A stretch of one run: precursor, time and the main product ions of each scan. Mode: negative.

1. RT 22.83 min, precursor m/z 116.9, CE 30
m/z (Th)	norm. int.
52.5	4
99.9	32
103.1	5
116.9	100
117.2	4

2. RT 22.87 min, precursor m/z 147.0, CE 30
m/z (Th)	norm. int.
59.0	7
62.0	100
87.9	7
97.7	7
101.0	7
102.9	12
116.9	7
119.7	7
147.0	8

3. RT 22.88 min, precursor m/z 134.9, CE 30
m/z (Th)	norm. int.
50.6	3
52.3	3
58.0	3
73.8	3
79.2	3
88.0	3
91.3	3
134.9	100
134.9	3

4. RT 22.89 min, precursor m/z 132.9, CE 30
m/z (Th)	norm. int.
56.9	3
58.3	3
60.8	3
103.5	4
112.5	3
132.9	100

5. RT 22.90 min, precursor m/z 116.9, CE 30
m/z (Th)	norm. int.
69.8	4
71.3	5
74.0	4
97.7	5
98.5	4
99.9	23
112.0	4
116.9	100
117.0	6

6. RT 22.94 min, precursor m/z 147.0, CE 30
m/z (Th)	norm. int.
50.8	6
61.1	6
62.0	100
83.9	7
86.9	7
87.0	7
111.3	6
147.0	14

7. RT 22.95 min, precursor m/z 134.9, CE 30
m/z (Th)	norm. int.
51.3	3
61.9	3
76.8	3
77.2	3
95.4	4
132.9	4
134.9	100

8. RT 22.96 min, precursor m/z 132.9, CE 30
m/z (Th)	norm. int.
57.6	4
62.6	3
65.1	3
78.9	4
83.6	4
99.4	3
132.9	100

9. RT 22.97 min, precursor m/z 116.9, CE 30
m/z (Th)	norm. int.
53.0	4
99.9	23
116.9	100
117.0	6

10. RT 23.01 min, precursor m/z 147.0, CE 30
m/z (Th)	norm. int.
62.0	100
69.0	8
70.0	8
87.9	7
92.1	8
99.8	6
102.9	9
118.4	6
141.9	6
147.0	16

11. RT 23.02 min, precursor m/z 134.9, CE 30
m/z (Th)	norm. int.
54.1	3
103.2	3
119.0	3
128.1	3
129.4	3
134.9	100
134.9	3

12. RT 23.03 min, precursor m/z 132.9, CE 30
m/z (Th)	norm. int.
76.8	3
80.3	3
95.0	4
101.4	3
132.9	100

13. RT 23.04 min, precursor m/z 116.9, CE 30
m/z (Th)	norm. int.
52.9	3
54.3	3
59.5	4
99.9	24
116.9	100

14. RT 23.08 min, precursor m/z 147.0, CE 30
m/z (Th)	norm. int.
55.5	7
62.0	100
69.0	9
69.3	7
95.7	6
102.9	8
110.5	7
114.1	7
134.0	8
147.0	8

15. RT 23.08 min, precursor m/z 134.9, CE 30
m/z (Th)	norm. int.
55.5	3
60.3	3
60.4	3
128.2	3
134.9	100

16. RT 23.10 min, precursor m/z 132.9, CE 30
m/z (Th)	norm. int.
57.6	3
72.5	3
85.7	4
113.2	4
132.9	100

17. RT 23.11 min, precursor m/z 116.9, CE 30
m/z (Th)	norm. int.
90.8	4
99.9	22
116.9	100
117.0	5

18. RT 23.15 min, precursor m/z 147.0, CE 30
m/z (Th)	norm. int.
62.0	100
69.0	9
74.6	6
78.6	6
102.9	7
147.0	15

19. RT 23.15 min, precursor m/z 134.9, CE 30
m/z (Th)	norm. int.
51.3	3
58.9	3
79.3	3
87.9	3
109.7	3
134.9	100

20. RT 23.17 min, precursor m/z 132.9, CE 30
m/z (Th)	norm. int.
53.0	3
57.8	3
65.1	3
69.3	3
76.2	4
77.8	3
86.8	3
122.2	3
132.9	100

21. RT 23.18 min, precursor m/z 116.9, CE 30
m/z (Th)	norm. int.
54.0	4
54.1	4
55.0	4
75.9	4
84.5	4
99.9	24
116.9	100

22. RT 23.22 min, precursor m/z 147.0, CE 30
m/z (Th)	norm. int.
59.0	9
59.2	8
62.0	100
69.0	10
86.1	7
102.9	10
107.0	7
121.1	7
147.0	14

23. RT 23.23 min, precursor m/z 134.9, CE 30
m/z (Th)	norm. int.
57.1	3
62.6	3
65.1	3
72.6	3
130.4	3
134.9	100

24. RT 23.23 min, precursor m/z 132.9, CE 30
m/z (Th)	norm. int.
59.9	3
61.0	3
67.2	4
78.4	3
81.2	4
85.2	3
98.7	4
132.9	100

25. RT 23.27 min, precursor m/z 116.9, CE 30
m/z (Th)	norm. int.
50.5	5
50.8	4
61.9	4
70.0	4
99.9	23
103.2	4
106.0	4
116.9	100

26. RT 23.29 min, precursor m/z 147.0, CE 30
m/z (Th)	norm. int.
59.8	7
59.9	6
62.0	100
69.0	10
74.3	7
85.0	7
102.9	11
129.2	7
131.0	8
147.0	14

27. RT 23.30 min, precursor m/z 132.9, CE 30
m/z (Th)	norm. int.
61.6	3
70.9	3
79.0	3
84.5	3
85.7	3
86.0	3
89.5	3
107.3	3
115.9	3
132.9	100

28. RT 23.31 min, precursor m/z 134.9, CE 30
m/z (Th)	norm. int.
57.3	3
58.8	3
67.7	3
81.7	3
96.4	3
113.2	3
134.9	100
134.9	3

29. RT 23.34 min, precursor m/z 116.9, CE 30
m/z (Th)	norm. int.
57.2	4
71.1	4
75.0	4
78.5	4
99.9	30
116.9	100

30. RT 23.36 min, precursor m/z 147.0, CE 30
m/z (Th)	norm. int.
55.9	6
62.0	100
69.0	7
85.2	6
147.0	7

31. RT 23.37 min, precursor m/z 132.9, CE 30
m/z (Th)	norm. int.
73.5	3
73.5	3
132.9	100

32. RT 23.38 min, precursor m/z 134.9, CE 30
m/z (Th)	norm. int.
76.0	4
134.9	100

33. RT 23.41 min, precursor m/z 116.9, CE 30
m/z (Th)	norm. int.
54.4	4
55.9	4
58.5	4
59.3	4
64.4	3
91.6	4
99.9	24
116.9	100
117.0	6

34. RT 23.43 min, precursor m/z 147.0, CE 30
m/z (Th)	norm. int.
59.3	8
62.0	100
63.8	7
69.0	9
75.4	7
76.3	7
81.0	8
97.6	7
134.5	8
147.0	13

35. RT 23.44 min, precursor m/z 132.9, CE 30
m/z (Th)	norm. int.
54.0	3
62.2	4
82.2	4
114.8	4
115.5	3
123.3	3
132.7	4
132.9	100

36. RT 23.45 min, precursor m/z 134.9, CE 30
m/z (Th)	norm. int.
61.1	3
61.7	3
134.9	100

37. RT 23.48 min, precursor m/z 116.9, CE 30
m/z (Th)	norm. int.
73.0	4
95.8	4
99.9	28
116.9	100

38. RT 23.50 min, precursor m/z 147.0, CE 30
m/z (Th)	norm. int.
59.0	8
62.0	100
67.9	6
77.5	7
83.7	6
87.4	7
102.9	11
118.6	7
129.8	7
147.0	11

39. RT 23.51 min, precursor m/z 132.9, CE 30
m/z (Th)	norm. int.
56.0	3
98.1	3
108.9	4
125.1	3
132.9	100

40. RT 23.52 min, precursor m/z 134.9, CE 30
m/z (Th)	norm. int.
51.3	3
70.2	3
80.1	4
134.9	100

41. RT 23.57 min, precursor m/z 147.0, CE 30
m/z (Th)	norm. int.
50.6	6
59.3	5
62.0	100
87.9	9
98.5	6
102.9	9
104.9	6
140.2	6
147.0	14

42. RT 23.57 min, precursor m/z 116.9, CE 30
m/z (Th)	norm. int.
70.0	5
99.9	25
99.9	6
116.9	100

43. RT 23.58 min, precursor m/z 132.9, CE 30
m/z (Th)	norm. int.
106.1	3
132.9	100

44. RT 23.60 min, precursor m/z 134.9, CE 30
m/z (Th)	norm. int.
79.9	3
94.0	3
134.9	100
134.9	5

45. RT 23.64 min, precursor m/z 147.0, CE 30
m/z (Th)	norm. int.
50.2	6
62.0	100
69.0	15
87.6	8
89.7	6
95.4	6
100.6	7
102.9	9
147.0	12

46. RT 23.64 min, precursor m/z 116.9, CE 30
m/z (Th)	norm. int.
73.8	4
77.9	4
90.0	4
99.9	29
116.9	100

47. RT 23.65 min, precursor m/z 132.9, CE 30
m/z (Th)	norm. int.
50.9	3
60.1	3
68.7	3
72.3	4
97.4	4
130.8	3
132.9	100

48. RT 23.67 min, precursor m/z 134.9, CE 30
m/z (Th)	norm. int.
60.2	3
61.1	3
65.2	3
71.9	3
111.6	3
120.8	3
134.9	100

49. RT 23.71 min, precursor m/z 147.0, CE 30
m/z (Th)	norm. int.
59.0	7
62.0	100
64.4	7
67.7	7
69.6	6
88.1	6
147.0	9

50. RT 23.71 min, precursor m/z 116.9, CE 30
m/z (Th)	norm. int.
73.1	4
79.6	5
93.7	5
99.9	24
116.9	100
117.0	5
117.3	5

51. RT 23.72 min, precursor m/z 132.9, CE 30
m/z (Th)	norm. int.
58.5	3
117.4	4
124.0	4
132.9	100

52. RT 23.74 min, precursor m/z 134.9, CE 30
m/z (Th)	norm. int.
73.9	3
88.5	3
92.6	4
94.7	3
114.4	3
134.9	100
134.9	3

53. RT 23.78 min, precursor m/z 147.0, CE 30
m/z (Th)	norm. int.
51.4	6
59.0	7
61.1	6
62.0	100
69.0	8
84.3	7
87.9	8
102.9	17
147.0	16

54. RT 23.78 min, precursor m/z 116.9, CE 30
m/z (Th)	norm. int.
92.6	5
99.9	24
116.9	100

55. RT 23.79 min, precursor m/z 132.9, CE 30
m/z (Th)	norm. int.
62.9	3
63.3	3
67.9	3
101.6	3
108.5	3
110.4	3
132.9	100

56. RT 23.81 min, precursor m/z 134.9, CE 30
m/z (Th)	norm. int.
84.4	4
93.4	3
111.8	3
134.9	100
135.0	3

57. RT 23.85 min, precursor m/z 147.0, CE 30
m/z (Th)	norm. int.
56.3	8
62.0	100
102.9	8
138.0	6
147.0	14

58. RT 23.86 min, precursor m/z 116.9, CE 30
m/z (Th)	norm. int.
55.2	4
63.5	4
83.9	4
99.9	22
114.0	4
116.9	100

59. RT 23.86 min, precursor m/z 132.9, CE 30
m/z (Th)	norm. int.
53.7	4
65.0	3
65.0	4
67.3	4
71.6	4
79.9	4
83.1	4
124.1	4
132.9	100

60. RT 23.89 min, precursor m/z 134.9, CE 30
m/z (Th)	norm. int.
62.9	3
67.2	4
82.3	4
90.9	4
134.9	100
134.9	4

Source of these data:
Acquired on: Thermo Q Exactive HF hybrid Orbitrap
This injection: run type: pooled QC; material: HEK cells; chromatography: HILIC; XBridge BEH Amide (100 x 2.1mm,2.5um)
Project: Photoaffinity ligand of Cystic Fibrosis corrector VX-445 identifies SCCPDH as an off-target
